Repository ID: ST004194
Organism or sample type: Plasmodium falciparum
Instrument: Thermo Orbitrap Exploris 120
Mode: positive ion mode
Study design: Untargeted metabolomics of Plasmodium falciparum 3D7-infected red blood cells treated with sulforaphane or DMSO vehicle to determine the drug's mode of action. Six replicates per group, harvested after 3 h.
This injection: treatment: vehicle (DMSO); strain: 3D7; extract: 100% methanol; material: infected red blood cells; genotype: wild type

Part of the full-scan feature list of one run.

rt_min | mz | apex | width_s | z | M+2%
6.15 | 654.014 | 2.1e6 | 3 | - | -
6.15 | 510.393 | 2.1e6 | 5 | 1 | -
6.15 | 685.765 | 2.0e6 | 5 | - | -
6.15 | 435.332 | 1.8e6 | 4 | - | -
6.15 | 685.545 | 1.7e6 | 5 | - | -
6.15 | 663.020 | 1.6e6 | 4 | - | -
6.15 | 645.308 | 1.4e6 | 9 | - | -
6.15 | 491.299 | 1.4e6 | 5 | - | -
6.15 | 676.127 | 1.3e6 | 4 | - | -
6.15 | 480.309 | 1.3e6 | 4 | - | -
6.15 | 698.139 | 1.3e6 | 5 | - | -
6.15 | 640.706 | 1.3e6 | 6 | - | -
6.15 | 671.624 | 1.2e6 | 6 | - | -
6.15 | 658.515 | 1.2e6 | 7 | - | -
6.15 | 676.026 | 1.2e6 | 5 | - | -
6.15 | 700.329 | 1.1e6 | 5 | - | -
6.15 | 369.238 | 1.1e6 | 4 | - | -
6.15 | 508.377 | 1.1e6 | 7 | - | -
6.15 | 582.495 | 1.0e6 | 14 | - | -
6.15 | 113.337 | 9.7e5 | 4 | - | -
6.15 | 649.811 | 9.0e5 | 6 | - | -
6.15 | 664.420 | 8.3e5 | 11 | - | -
6.15 | 710.114 | 7.1e5 | 5 | - | -
6.15 | 169.879 | 6.9e5 | 4 | - | -
6.15 | 715.005 | 6.8e5 | 6 | - | -
6.15 | 690.323 | 6.7e5 | 5 | 3 | -
6.15 | 729.681 | 6.5e5 | 10 | - | -
6.15 | 729.458 | 5.2e5 | 5 | - | -
6.16 | 482.325 | 2.3e6 | 5 | - | -
6.16 | 466.329 | 2.3e6 | 5 | 1 | -
6.16 | 482.360 | 2.2e6 | 5 | 1 | -
6.16 | 228.173 | 2.0e6 | 4 | - | -
6.16 | 636.403 | 2.0e6 | 4 | - | -
6.16 | 636.603 | 2.0e6 | 7 | - | -
6.16 | 469.339 | 1.7e6 | 7 | - | -
6.16 | 671.723 | 1.5e6 | 6 | - | -
6.16 | 601.334 | 1.5e6 | 3 | - | -
6.16 | 203.086 | 1.5e6 | 7 | - | -
6.16 | 343.296 | 1.4e6 | 6 | - | -
6.16 | 671.925 | 1.4e6 | 6 | - | -
6.16 | 693.837 | 1.4e6 | 5 | - | -
6.16 | 671.826 | 1.3e6 | 7 | - | -
6.16 | 77.394 | 1.3e6 | 5 | - | -
6.16 | 242.284 | 1.2e6 | 9 | - | -
6.16 | 675.983 | 9.9e5 | 5 | - | -
6.16 | 700.440 | 9.8e5 | 5 | - | -
6.16 | 468.345 | 9.5e5 | 5 | - | -
6.16 | 624.351 | 9.3e5 | 5 | - | -
6.16 | 632.400 | 8.7e5 | 6 | - | -
6.16 | 658.717 | 7.8e5 | 6 | - | -
6.16 | 730.834 | 6.7e5 | 5 | - | -
6.16 | 509.379 | 6.5e5 | 5 | - | -
6.16 | 724.678 | 5.6e5 | 7 | - | -
6.18 | 636.335 | 2.5e6 | 3 | - | -
6.18 | 227.677 | 2.4e6 | 6 | - | -
6.18 | 124.087 | 2.3e6 | 5 | - | -
6.18 | 209.165 | 1.9e6 | 5 | - | -
6.18 | 174.055 | 1.3e6 | 4 | - | -
6.18 | 566.428 | 1.3e6 | 6 | 2 | -
6.18 | 680.013 | 1.3e6 | 5 | - | -
6.18 | 226.180 | 1.1e6 | 5 | - | -
6.18 | 231.170 | 1.1e6 | 4 | - | -
6.18 | 710.554 | 1.0e6 | 9 | - | -
6.18 | 239.139 | 9.6e5 | 17 | - | -
6.18 | 680.429 | 9.4e5 | 7 | - | -
6.18 | 695.507 | 8.3e5 | 7 | - | -
6.18 | 597.334 | 7.8e5 | 4 | - | -
6.18 | 356.327 | 7.2e5 | 18 | - | -
6.20 | 598.417 | 2.4e6 | 4 | - | -
6.20 | 442.266 | 2.3e6 | 4 | - | -
6.20 | 302.305 | 2.2e6 | 7 | - | -
6.20 | 825.569 | 2.2e6 | 4 | - | -
6.20 | 130.086 | 2.0e6 | 6 | - | -
6.20 | 412.797 | 2.0e6 | 4 | 2 | -
6.20 | 97.040 | 1.9e6 | 3 | - | -
6.20 | 382.272 | 1.7e6 | 4 | - | -
6.20 | 229.155 | 1.5e6 | 14 | - | -
6.20 | 297.156 | 1.3e6 | 3 | - | -
6.20 | 263.096 | 1.3e6 | 5 | - | -
6.20 | 489.271 | 1.1e6 | 5 | - | -
6.20 | 503.299 | 1.0e6 | 3 | - | -
6.20 | 459.271 | 9.4e5 | 5 | - | -
6.20 | 125.071 | 8.2e5 | 3 | - | -
6.20 | 541.288 | 7.9e5 | 4 | - | -
6.20 | 246.170 | 7.7e5 | 5 | - | -
6.20 | 514.832 | 6.4e5 | 6 | - | -
6.20 | 502.831 | 5.6e5 | 4 | - | -
6.20 | 465.344 | 5.1e5 | 4 | - | -
6.21 | 615.180 | 2.5e6 | 7 | - | -
6.21 | 540.320 | 1.6e6 | 5 | - | -
6.21 | 515.338 | 1.5e6 | 9 | 2 | -
6.21 | 163.042 | 1.3e6 | 4 | - | -
6.21 | 299.081 | 1.2e6 | 5 | - | -
6.21 | 284.331 | 8.5e5 | 14 | - | -
6.21 | 811.848 | 7.3e5 | 5 | - | -
6.21 | 794.445 | 3.7e5 | 9 | - | -
6.23 | 208.133 | 2.0e6 | 6 | - | -
6.23 | 178.144 | 9.7e5 | 5 | - | -
6.23 | 541.328 | 9.6e5 | 5 | - | -
6.23 | 147.076 | 8.1e5 | 9 | - | -
